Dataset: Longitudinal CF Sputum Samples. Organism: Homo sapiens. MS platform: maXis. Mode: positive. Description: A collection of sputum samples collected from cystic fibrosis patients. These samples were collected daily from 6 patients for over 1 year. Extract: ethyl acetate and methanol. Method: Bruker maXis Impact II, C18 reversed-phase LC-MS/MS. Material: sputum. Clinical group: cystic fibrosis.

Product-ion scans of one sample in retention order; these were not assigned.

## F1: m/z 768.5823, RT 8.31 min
mass abundance
184.0705 100
709.5130 14
768.5818 12
710.5095 6
185.0707 6
629.5440 6
585.5139 5
563.5312 4
627.5325 3
630.5524 3

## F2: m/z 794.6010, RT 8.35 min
mass abundance
184.0698 100
605.5514 72
606.5503 61
607.5538 31
794.6027 19
352.2845 11
735.5348 10
185.0714 9
655.5559 8
656.5663 8

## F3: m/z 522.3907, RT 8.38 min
mass abundance
348.3603 100
349.3653 44
366.3722 25
367.3749 16
155.0075 12
184.0717 7
502.3636 6
446.3332 6
520.3916 5
350.3671 5

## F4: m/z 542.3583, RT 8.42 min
mass abundance
499.3131 100
184.0689 32
176.9885 30
500.3178 30
104.1031 21
501.3229 19
104.1293 11
256.2569 11
539.4282 10
481.3010 9

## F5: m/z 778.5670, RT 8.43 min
mass abundance
184.0704 100
146.9783 26
719.4677 14
723.4947 13
361.2708 12
339.2863 11
363.2819 10
721.4813 10
387.2903 9
573.4835 9

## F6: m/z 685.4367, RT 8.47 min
mass abundance
184.0700 100
685.4356 36
609.4010 4
389.1271 4
86.0932 3
665.5136 3
124.9983 3
138.0480 3
498.3893 3
228.9244 3

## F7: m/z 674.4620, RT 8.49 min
mass abundance
323.1856 100
267.1212 80
184.0701 31
433.1820 29
415.1734 29
471.2391 27
324.1849 26
527.2983 25
489.2475 18
268.1235 15

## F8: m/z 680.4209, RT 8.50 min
mass abundance
680.4183 100
184.0716 54
551.3258 32
495.2649 32
607.3893 26
663.4550 25
608.3943 16
552.3312 14
664.4511 12
495.4020 9

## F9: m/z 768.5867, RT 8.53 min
mass abundance
184.0706 100
709.5158 31
768.5848 15
563.5400 11
710.5168 11
146.9783 9
585.5237 6
564.5461 5
629.5458 4
711.5244 4

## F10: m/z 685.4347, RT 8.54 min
mass abundance
685.4376 100
184.0697 72
665.4524 8
553.3312 6
496.2861 6
197.1095 5
95.0801 5
167.0503 4
683.4365 4
313.9600 4

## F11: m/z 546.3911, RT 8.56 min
mass abundance
119.0804 100
374.3774 77
392.3895 32
375.3833 19
393.3924 18
133.0594 16
546.3883 12
263.1288 12
155.0087 11
95.0812 9

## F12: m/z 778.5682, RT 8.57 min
mass abundance
184.0697 100
361.2733 17
637.5598 10
185.0737 9
387.2855 6
186.0752 6
362.2763 5
639.5594 5
341.3032 5
606.5517 4

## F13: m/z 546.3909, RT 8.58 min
mass abundance
374.3763 100
392.3862 47
375.3806 30
119.0804 21
546.3865 12
120.0840 11
393.3868 10
528.3804 7
109.0971 7
155.0072 7

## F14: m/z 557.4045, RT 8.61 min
mass abundance
557.4017 100
539.4031 9
225.0396 5
226.0612 5
389.3324 5
244.1305 4
541.3939 4
357.2069 4
175.0262 3
324.2872 3

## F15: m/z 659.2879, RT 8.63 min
mass abundance
659.2919 100
184.0721 11
583.2468 10
639.3157 5
551.3187 5
582.2490 4
419.8275 4
95.0862 4
221.1539 4
343.2648 4

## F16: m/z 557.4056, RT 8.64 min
mass abundance
557.4043 100
539.3947 11
297.1505 8
292.1653 6
109.0952 6
102.0875 6
255.1165 5
407.2748 5
181.1131 5
177.0810 5

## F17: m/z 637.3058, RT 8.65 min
mass abundance
581.2430 100
525.1808 51
393.0842 47
337.0253 34
637.3068 31
526.1793 26
582.2444 24
469.1136 23
394.0819 16
470.1072 12

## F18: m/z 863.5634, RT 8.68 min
mass abundance
603.5353 100
605.5426 63
184.0695 37
604.5347 27
606.5529 23
861.5320 15
263.2298 13
341.3025 12
602.5109 11
267.2640 10

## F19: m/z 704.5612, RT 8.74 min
mass abundance
184.0708 100
339.2887 26
563.5396 11
364.2606 8
340.2905 6
564.5413 6
279.2659 4
185.0770 3
313.2717 3
109.0992 2

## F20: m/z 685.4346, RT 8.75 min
mass abundance
685.4384 100
184.0698 27
609.4047 5
137.0538 4
552.3300 4
320.2630 4
508.4028 3
427.2408 3
146.9770 3
351.2046 3

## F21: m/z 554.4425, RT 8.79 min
mass abundance
340.3203 100
283.2628 39
341.3227 26
554.4366 14
102.0872 11
123.1124 7
342.3257 7
300.2935 7
366.3324 6
84.0745 6

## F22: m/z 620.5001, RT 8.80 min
mass abundance
104.1014 100
620.4948 77
540.0020 42
264.2648 32
292.9231 19
457.9758 19
195.0572 18
374.0905 18
455.9849 18
605.4004 17

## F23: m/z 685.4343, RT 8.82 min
mass abundance
685.4353 100
184.0717 32
552.3453 7
100.0788 6
144.1105 6
121.0779 6
319.2654 6
440.1981 5
377.2350 5
553.3274 5

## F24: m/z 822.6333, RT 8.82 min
mass abundance
184.0703 100
822.6249 11
146.9783 5
763.5482 4
820.6234 4
185.0706 3
765.5728 2
820.5706 2
161.1356 2
619.5962 2

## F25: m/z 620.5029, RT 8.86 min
mass abundance
620.5096 100
184.0741 73
104.1018 63
540.0084 48
264.2633 38
558.0280 31
106.1066 28
415.9649 27
86.0914 27
119.0806 26

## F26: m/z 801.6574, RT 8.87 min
mass abundance
184.0702 100
185.0744 9
621.4840 9
745.4765 6
146.9770 5
746.4863 4
622.4825 4
599.5028 3
801.6560 3
798.6180 3

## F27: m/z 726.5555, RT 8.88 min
mass abundance
666.4825 100
542.4929 91
337.2709 57
667.4865 34
339.2869 32
543.4925 31
184.0701 19
726.5583 17
146.9770 16
392.2868 14

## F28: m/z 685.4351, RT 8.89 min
mass abundance
685.4329 100
184.0696 8
496.2663 5
495.2735 4
552.3225 4
608.3992 3
665.4668 3
553.3262 3
625.3917 3
341.1527 2

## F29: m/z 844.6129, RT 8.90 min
mass abundance
184.0704 100
785.5574 19
844.6136 19
787.5583 9
146.9789 9
656.5941 7
789.5748 7
664.5717 7
841.6428 6
788.5648 6

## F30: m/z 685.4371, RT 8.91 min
mass abundance
685.4356 100
184.0706 12
609.4000 6
497.2743 4
608.3965 3
627.3984 3
625.3929 2
552.3362 2
608.4406 2
666.4622 2

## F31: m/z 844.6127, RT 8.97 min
mass abundance
184.0711 100
185.0759 14
787.5764 12
656.5746 9
788.5669 8
844.6024 7
641.5891 7
341.2985 7
842.6453 6
790.5858 6

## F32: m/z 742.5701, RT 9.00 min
mass abundance
184.0707 100
683.4974 21
603.5342 15
742.5672 11
684.5002 10
605.5472 6
537.5280 6
146.9781 5
604.5412 4
538.5290 3

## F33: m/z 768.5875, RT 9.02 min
mass abundance
184.0705 100
709.5138 76
768.5865 69
710.5135 32
563.5411 19
146.9787 19
711.5202 12
585.5222 11
564.5437 8
586.5200 6

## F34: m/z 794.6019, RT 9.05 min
mass abundance
184.0700 100
794.6007 20
605.5474 18
735.5308 17
606.5492 11
185.0729 8
736.5306 5
607.5568 5
655.5668 4
146.9787 4

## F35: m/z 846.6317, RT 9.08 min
mass abundance
184.0700 100
791.5961 8
789.5803 6
787.5457 5
846.6245 5
844.6232 5
808.0284 4
146.9773 4
185.0720 4
790.5505 4

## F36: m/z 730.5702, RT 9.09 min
mass abundance
184.0702 100
339.2865 29
337.2728 24
668.4890 10
589.5547 10
338.2753 10
379.2119 10
543.4926 9
185.0749 7
307.2992 7

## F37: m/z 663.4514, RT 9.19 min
mass abundance
184.0702 100
495.2632 72
551.3318 35
496.2789 17
440.1881 12
185.0778 10
124.9937 9
552.3348 9
197.1111 9
660.3985 8

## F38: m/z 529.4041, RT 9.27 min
mass abundance
529.4030 100
283.2657 15
222.1131 9
193.1948 9
137.1355 8
97.0920 7
335.1783 7

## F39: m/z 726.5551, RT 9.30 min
mass abundance
542.4908 100
666.4819 54
543.4950 40
667.4865 24
146.9781 21
184.0701 20
337.2718 16
726.5562 11
339.2908 10
86.0905 7

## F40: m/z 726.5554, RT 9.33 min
mass abundance
542.4888 100
666.4837 80
543.4943 44
337.2729 39
667.4868 28
184.0702 26
726.5617 22
146.9785 18
339.2903 11
338.2774 11

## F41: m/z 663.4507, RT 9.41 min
mass abundance
184.0709 100
495.2687 21
439.2034 12
264.2612 10
551.3351 9
607.3984 8
551.3178 8
131.0672 8
608.3948 6
383.1385 6

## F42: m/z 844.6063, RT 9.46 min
mass abundance
184.0696 100
185.0747 18
844.5958 10
787.5621 10
146.9812 10
842.6293 7
656.5709 6
655.5516 5
81.0667 5
139.1064 5

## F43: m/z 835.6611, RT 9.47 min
mass abundance
184.0703 100
776.5904 12
835.6670 11
651.5297 10
777.6049 9
361.2731 9
774.5853 8
832.5739 8
185.0706 8
653.6050 8

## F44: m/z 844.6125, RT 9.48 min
mass abundance
184.0705 100
787.5529 15
844.6193 15
659.5982 9
655.5557 8
785.5336 8
185.0706 8
786.5561 7
186.0835 7
656.5595 6

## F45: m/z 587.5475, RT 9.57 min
mass abundance
587.5463 100
529.3645 11
184.0712 8
240.0960 5
237.1226 3
295.9941 3
113.0576 3
257.2712 3
95.0797 3
124.9959 2

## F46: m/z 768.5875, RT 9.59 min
mass abundance
184.0707 100
768.5861 19
709.5152 17
627.5326 9
563.5366 9
710.5129 8
146.9786 5
766.5441 4
583.4655 3
585.5212 3

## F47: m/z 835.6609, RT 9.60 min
mass abundance
184.0708 100
651.5272 16
776.5992 16
835.6666 14
146.9780 12
186.0782 12
832.5703 12
361.2712 11
207.9980 11
654.5489 11

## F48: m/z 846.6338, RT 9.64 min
mass abundance
184.0702 100
846.6335 16
787.5596 15
789.5776 12
185.0726 7
785.5304 7
844.6152 6
146.9802 5
293.2126 4
104.1083 4

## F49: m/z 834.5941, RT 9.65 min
mass abundance
492.4755 100
184.0699 55
236.2365 54
264.2673 43
493.4813 41
816.5793 27
474.4670 24
817.5806 10
265.2685 10
834.6001 8

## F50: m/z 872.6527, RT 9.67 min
mass abundance
184.0717 100
872.6427 33
817.6057 20
813.5748 18
815.6265 17
814.5706 14
86.0889 10
164.9859 10
815.5408 9
190.0684 8

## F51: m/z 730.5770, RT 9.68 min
mass abundance
184.0707 100
339.2877 25
337.2719 16
392.2929 8
589.5543 7
340.2939 6
587.5412 4
185.0755 4
338.2734 4
591.5677 3

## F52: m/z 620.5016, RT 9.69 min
mass abundance
539.9968 100
558.0192 71
104.1055 66
215.1748 60
290.9320 60
618.4727 59
186.9595 57
112.0796 50
432.3577 50
479.9767 47

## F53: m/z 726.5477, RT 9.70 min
mass abundance
184.0708 100
666.4857 56
337.2724 55
542.4918 38
339.2897 37
543.4927 29
363.2906 23
667.4816 21
361.2720 17
589.5541 15

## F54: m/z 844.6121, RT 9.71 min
mass abundance
184.0708 100
844.6030 16
787.5628 8
656.5500 7
842.5891 7
774.5355 7
86.1175 6
146.9755 6
661.6038 6
840.6141 5

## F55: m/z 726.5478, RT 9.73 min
mass abundance
184.0698 100
666.4837 53
337.2711 48
542.4930 47
339.2866 33
361.2750 26
363.2919 26
543.4955 22
338.2746 21
667.4818 17

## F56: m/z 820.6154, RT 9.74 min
mass abundance
184.0703 100
820.6177 12
761.5472 8
185.0737 6
124.9967 3
162.9568 3
818.5903 3
502.3317 2
638.5540 2
763.5690 2

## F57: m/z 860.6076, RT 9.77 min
mass abundance
518.4905 100
262.2520 64
519.4938 45
184.0697 35
263.2536 16
842.5965 15
500.4807 14
843.5982 13
280.2610 12
520.4967 7

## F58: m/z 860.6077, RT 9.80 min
mass abundance
262.2507 100
518.4941 99
519.4986 56
184.0720 34
842.6056 23
500.4832 22
843.6064 15
250.2492 8
280.2599 8
520.4962 8

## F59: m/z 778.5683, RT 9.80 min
mass abundance
184.0705 100
361.2757 11
385.2745 7
387.2875 7
389.3048 4
185.0729 4
386.2712 4
121.0969 4
392.2951 3
146.9768 2

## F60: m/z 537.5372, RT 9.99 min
mass abundance
282.2758 100
283.2807 16
299.3085 13
281.2923 12
311.2995 6
350.2999 4
189.1627 4
151.1441 4
270.2837 3
310.3027 3
